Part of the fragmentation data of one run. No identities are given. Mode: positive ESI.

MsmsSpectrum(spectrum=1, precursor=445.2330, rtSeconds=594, mass_to_charge=np.array([139.069, 179.060, 244.196, 259.021, 281.042, 315.083, 333.105, 371.158, 389.170, 390.183, 393.148, 396.865, 402.297, 443.175, 443.248, 443.332, 443.387, 445.237]), y=np.array([11, 8, 11, 8, 9, 7, 7, 17, 22, 5, 4, 5, 8, 7, 8, 74, 10, 100]))

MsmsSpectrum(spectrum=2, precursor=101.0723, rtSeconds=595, mass_to_charge=np.array([100.077, 100.112, 101.070]), y=np.array([10, 19, 100]))

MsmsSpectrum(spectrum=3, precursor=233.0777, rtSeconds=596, mass_to_charge=np.array([150.062, 164.872, 190.127, 231.138, 233.077]), y=np.array([7, 11, 13, 11, 100]))

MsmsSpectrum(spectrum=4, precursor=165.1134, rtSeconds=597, mass_to_charge=np.array([107.043, 107.060, 115.956, 124.056, 131.925, 131.958, 137.097, 142.953, 143.988, 148.096, 165.111]), y=np.array([14, 26, 14, 14, 12, 12, 15, 16, 4, 25, 100]))

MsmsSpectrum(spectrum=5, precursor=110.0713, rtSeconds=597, mass_to_charge=np.array([83.935, 85.996, 87.996, 96.985, 97.003, 98.020, 98.963, 99.017, 100.005, 110.072]), y=np.array([11, 29, 34, 35, 23, 25, 40, 22, 24, 100]))

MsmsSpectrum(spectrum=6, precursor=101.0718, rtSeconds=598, mass_to_charge=np.array([76.934, 90.530, 101.070]), y=np.array([8, 8, 100]))

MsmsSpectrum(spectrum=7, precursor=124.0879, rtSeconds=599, mass_to_charge=np.array([84.961, 89.927, 89.947, 90.930, 99.945, 99.987, 107.061, 107.951, 113.966, 115.963, 116.973, 124.088]), y=np.array([16, 4, 5, 5, 5, 1, 6, 6, 15, 30, 4, 100]))

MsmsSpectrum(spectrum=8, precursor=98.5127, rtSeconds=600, mass_to_charge=np.array([86.009, 87.005, 88.004, 90.949, 96.010, 97.007]), y=np.array([68, 100, 67, 69, 83, 67]))

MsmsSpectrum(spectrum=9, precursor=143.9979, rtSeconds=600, mass_to_charge=np.array([84.959, 91.038, 102.955, 103.957, 105.012, 114.956, 115.972, 116.972, 117.972, 117.979, 118.973, 119.003, 119.957, 120.979, 121.966, 122.021, 122.092, 131.986, 132.972, 133.977, 138.997, 143.995]), y=np.array([76, 34, 30, 33, 29, 56, 29, 35, 17, 22, 26, 30, 33, 45, 82, 41, 16, 9, 100, 87, 31, 65]))

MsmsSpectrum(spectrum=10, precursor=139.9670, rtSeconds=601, mass_to_charge=np.array([83.930, 85.944, 95.984, 96.966, 97.974, 108.961, 111.971, 112.083, 113.975, 118.969, 124.952, 128.968, 129.982, 130.956, 130.981, 131.971, 135.955, 136.935]), y=np.array([21, 51, 54, 57, 59, 36, 53, 20, 31, 67, 55, 97, 98, 40, 35, 100, 38, 53]))

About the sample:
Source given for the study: environmental samples
Instrument: maXis
Method: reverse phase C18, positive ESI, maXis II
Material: soil swab near human cadaver
Treatment: cadaver decomposition
Setting: temperate forest facility
Study: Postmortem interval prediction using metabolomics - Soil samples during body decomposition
